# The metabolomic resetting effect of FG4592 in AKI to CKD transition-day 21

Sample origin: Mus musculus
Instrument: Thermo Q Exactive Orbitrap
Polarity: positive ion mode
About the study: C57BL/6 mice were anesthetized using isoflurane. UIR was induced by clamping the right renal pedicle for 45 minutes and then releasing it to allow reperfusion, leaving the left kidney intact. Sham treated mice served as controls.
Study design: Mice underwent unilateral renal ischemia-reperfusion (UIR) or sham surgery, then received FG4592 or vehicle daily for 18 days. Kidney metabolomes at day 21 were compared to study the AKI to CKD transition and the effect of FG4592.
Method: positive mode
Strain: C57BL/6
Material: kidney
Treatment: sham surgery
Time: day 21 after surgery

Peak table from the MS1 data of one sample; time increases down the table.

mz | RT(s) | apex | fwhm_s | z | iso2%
404.2 | 741 | 4.4e5 | 10 | - | -
121.1 | 741 | 3.8e5 | 7 | - | -
133.1 | 741 | 3.4e5 | 18 | - | -
169.1 | 741 | 3.3e5 | 13 | - | -
159.1 | 741 | 3.0e5 | 12 | - | -
610.4 | 741 | 2.9e5 | 33 | - | -
230.2 | 742 | 4.6e6 | 4 | - | -
364.3 | 742 | 2.1e6 | 6 | - | -
186.2 | 742 | 1.3e6 | 7 | - | -
338.2 | 742 | 7.1e5 | 4 | - | -
681.3 | 742 | 6.3e5 | 9 | - | -
116.0 | 742 | 3.4e5 | 38 | - | -
140.0 | 744 | 2.5e6 | 10 | - | -
102.1 | 744 | 2.2e6 | 10 | - | -
495.2 | 744 | 2.0e6 | 4 | - | -
90.1 | 744 | 1.2e6 | 12 | - | -
546.4 | 744 | 1.1e6 | 6 | - | -
142.0 | 744 | 1.0e6 | 33 | - | -
159.0 | 744 | 1.0e6 | 37 | - | -
128.1 | 744 | 9.9e5 | 6 | - | -
444.2 | 744 | 9.1e5 | 7 | - | -
480.3 | 744 | 7.8e5 | 24 | 1 | -
334.2 | 744 | 7.8e5 | 10 | - | -
88.1 | 744 | 7.8e5 | 214 | - | -
570.3 | 744 | 5.2e5 | 13 | 1 | -
453.3 | 745 | 4.7e6 | 6 | 1 | -
731.4 | 745 | 4.5e6 | 7 | - | -
132.1 | 745 | 2.6e6 | 10 | 1 | -
585.4 | 745 | 2.2e6 | 4 | - | -
407.3 | 745 | 1.0e6 | 6 | - | -
127.1 | 745 | 1.0e6 | 6 | - | -
109.1 | 745 | 8.1e5 | 6 | - | -
144.1 | 745 | 7.2e5 | 10 | - | -
294.2 | 745 | 7.1e5 | 4 | - | -
282.2 | 745 | 5.7e5 | 7 | - | -
102.1 | 745 | 4.2e5 | 10 | - | -
163.0 | 745 | 3.2e5 | 9 | - | -
344.3 | 745 | 2.6e5 | 15 | - | -
331.2 | 746 | 4.0e6 | 4 | - | -
345.2 | 746 | 2.3e6 | 6 | 1 | -
341.3 | 746 | 2.3e6 | 7 | - | -
111.0 | 746 | 1.9e6 | 6 | 1 | -
166.1 | 746 | 1.6e6 | 27 | 1 | -
765.4 | 746 | 1.1e6 | 7 | - | -
391.3 | 746 | 9.5e5 | 28 | - | -
508.4 | 746 | 9.3e5 | 10 | - | -
129.1 | 746 | 8.8e5 | 13 | - | -
350.1 | 746 | 8.7e5 | 6 | - | -
527.2 | 746 | 6.0e5 | 9 | - | -
146.1 | 746 | 5.6e5 | 107 | - | -
138.1 | 746 | 5.1e5 | 13 | - | -
485.3 | 746 | 4.9e5 | 6 | - | -
520.3 | 746 | 3.6e5 | 27 | - | -
395.4 | 746 | 3.0e5 | 10 | - | -
117.1 | 746 | 2.6e5 | 36 | - | -
177.1 | 746 | 2.4e5 | 6 | - | -
758.6 | 748 | 3.8e6 | 12 | - | -
318.3 | 748 | 3.0e6 | 6 | - | -
487.3 | 748 | 2.6e6 | 9 | 1 | -
524.4 | 748 | 2.5e6 | 30 | - | -
526.2 | 748 | 2.4e6 | 7 | 1 | -
546.4 | 748 | 1.9e6 | 13 | 1 | -
309.1 | 748 | 1.7e6 | 9 | - | -
332.3 | 748 | 1.5e6 | 9 | - | -
114.1 | 748 | 1.3e6 | 7 | - | -
219.2 | 748 | 1.0e6 | 6 | 1 | 29
482.4 | 748 | 8.6e5 | 15 | 1 | -
107.1 | 748 | 5.7e5 | 24 | - | -
158.1 | 748 | 5.6e5 | 37 | - | -
727.4 | 748 | 5.6e5 | 6 | - | -
224.1 | 748 | 5.6e5 | 9 | - | -
287.1 | 748 | 4.4e5 | 6 | - | -
507.2 | 748 | 3.6e5 | 6 | - | -
778.5 | 748 | 3.3e5 | 9 | 1 | -
570.4 | 748 | 3.3e5 | 19 | - | -
502.2 | 748 | 3.2e5 | 6 | - | -
97.0 | 748 | 3.2e5 | 19 | - | -
160.1 | 748 | 3.1e5 | 44 | - | -
85.0 | 748 | 3.0e5 | 6 | - | -
180.1 | 748 | 2.5e5 | 9 | - | -
180.1 | 748 | 2.4e5 | 15 | - | -
236.2 | 749 | 3.2e6 | 6 | 1 | -
101.1 | 749 | 2.0e6 | 10 | - | -
273.3 | 749 | 1.4e6 | 4 | - | -
181.1 | 749 | 1.2e6 | 6 | - | -
199.2 | 749 | 1.1e6 | 22 | - | -
480.4 | 749 | 6.4e5 | 15 | - | -
228.2 | 749 | 4.6e5 | 13 | - | -
86.1 | 749 | 4.6e5 | 102 | - | -
784.6 | 749 | 4.4e5 | 22 | - | -
300.3 | 749 | 4.1e5 | 6 | - | -
583.3 | 749 | 3.6e5 | 45 | - | -
183.1 | 749 | 3.5e5 | 21 | - | -
154.0 | 749 | 2.7e5 | 19 | - | -
118.1 | 751 | 4.5e6 | 21 | - | -
254.2 | 751 | 4.0e6 | 7 | - | -
140.0 | 751 | 2.4e6 | 9 | - | -
546.3 | 751 | 2.4e6 | 7 | 1 | -
302.3 | 751 | 1.6e6 | 6 | - | -
144.1 | 751 | 1.6e6 | 13 | - | -
